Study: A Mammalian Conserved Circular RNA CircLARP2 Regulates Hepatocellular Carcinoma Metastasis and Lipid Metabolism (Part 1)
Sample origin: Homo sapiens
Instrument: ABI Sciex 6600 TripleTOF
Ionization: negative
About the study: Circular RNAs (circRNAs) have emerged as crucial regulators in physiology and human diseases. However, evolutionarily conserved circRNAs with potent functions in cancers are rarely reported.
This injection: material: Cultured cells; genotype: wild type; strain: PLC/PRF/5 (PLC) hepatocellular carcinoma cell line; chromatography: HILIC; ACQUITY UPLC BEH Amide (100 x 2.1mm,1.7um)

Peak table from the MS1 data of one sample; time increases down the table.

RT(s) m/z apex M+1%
556 231.932 4.0e5 -
557 1638.166 5.8e5 -
558 1567.084 1.3e6 74
558 845.539 1.3e6 27
558 1566.081 8.0e5 -
558 848.585 3.9e5 -
558 1608.124 3.5e5 -
559 746.537 6.4e5 -
559 1576.082 6.1e5 99
559 734.502 5.0e5 -
560 722.537 1.2e6 42
560 906.510 5.3e5 50
561 714.555 1.3e6 39
561 713.565 1.2e6 -
561 717.473 8.2e5 -
561 253.218 2.4e5 -
562 777.963 8.9e5 -
562 885.077 5.3e5 -
562 778.155 3.5e5 -
563 953.539 9.0e5 46
563 1505.134 6.1e5 89
563 1773.116 5.0e5 -
564 718.478 4.0e5 -
565 837.587 1.2e6 -
565 899.570 1.1e6 -
566 1643.118 1.2e6 89
566 659.516 1.0e6 51
566 1070.688 8.9e5 59
566 508.475 5.3e5 -
567 1492.064 8.9e5 71
567 1544.079 6.2e5 -
567 830.499 3.9e5 -
568 673.484 7.4e5 -
568 776.960 6.6e5 -
568 932.520 3.6e5 -
569 1518.080 9.4e5 92
569 748.558 7.2e5 -
569 1570.094 4.2e5 74
569 1602.100 3.4e5 -
570 726.511 6.4e5 -
570 758.515 6.2e5 -
570 743.488 4.8e5 -
570 217.834 3.5e5 -
570 1478.064 1.3e6 110
570 864.579 1.0e6 -
571 1452.049 7.9e5 84
571 674.487 3.0e5 -
571 281.249 2.4e5 -
572 856.514 6.1e5 -
572 1596.114 4.1e5 112
572 727.514 3.9e5 -
572 822.567 3.8e5 -
572 798.569 3.6e5 -
573 758.540 6.6e5 -
573 812.581 2.1e5 -
573 1642.150 1.8e5 -
574 1566.117 1.1e6 95
574 840.578 5.9e5 -
574 1505.086 4.3e5 -
574 1082.689 3.4e5 -
574 1636.153 3.1e5 70
574 890.578 2.3e5 -
575 902.555 5.4e5 -
575 818.573 4.4e5 -
575 1580.100 4.3e5 -
576 704.526 1.0e6 -
576 534.491 9.3e5 39
576 802.151 7.7e5 -
576 1625.143 5.9e5 -
576 824.584 4.6e5 -
576 762.587 4.4e5 -
576 1545.101 2.3e5 -
577 780.581 5.6e5 62
577 802.957 5.3e5 -
577 1481.131 4.9e5 70
578 1539.152 5.2e5 81
578 1564.142 3.4e5 72
578 1476.115 2.7e5 99
579 784.553 9.1e5 57
579 1449.151 6.0e5 58
579 705.530 5.1e5 -
579 812.545 3.9e5 73
579 803.974 3.7e5 -
579 1454.168 3.2e5 100
579 932.522 2.8e5 -
580 1618.147 7.5e5 102
580 817.572 5.1e5 -
580 536.506 3.2e5 -
580 206.973 3.2e5 -
580 1629.118 2.3e5 -
581 1388.060 6.0e5 106
581 863.635 3.5e5 -
582 1446.059 1.3e6 109
582 696.499 8.8e5 40
582 1528.145 4.9e5 79
582 658.484 4.8e5 44
582 928.572 3.5e5 -
582 1533.162 3.5e5 -
582 824.547 3.0e5 -
582 818.539 3.0e5 -
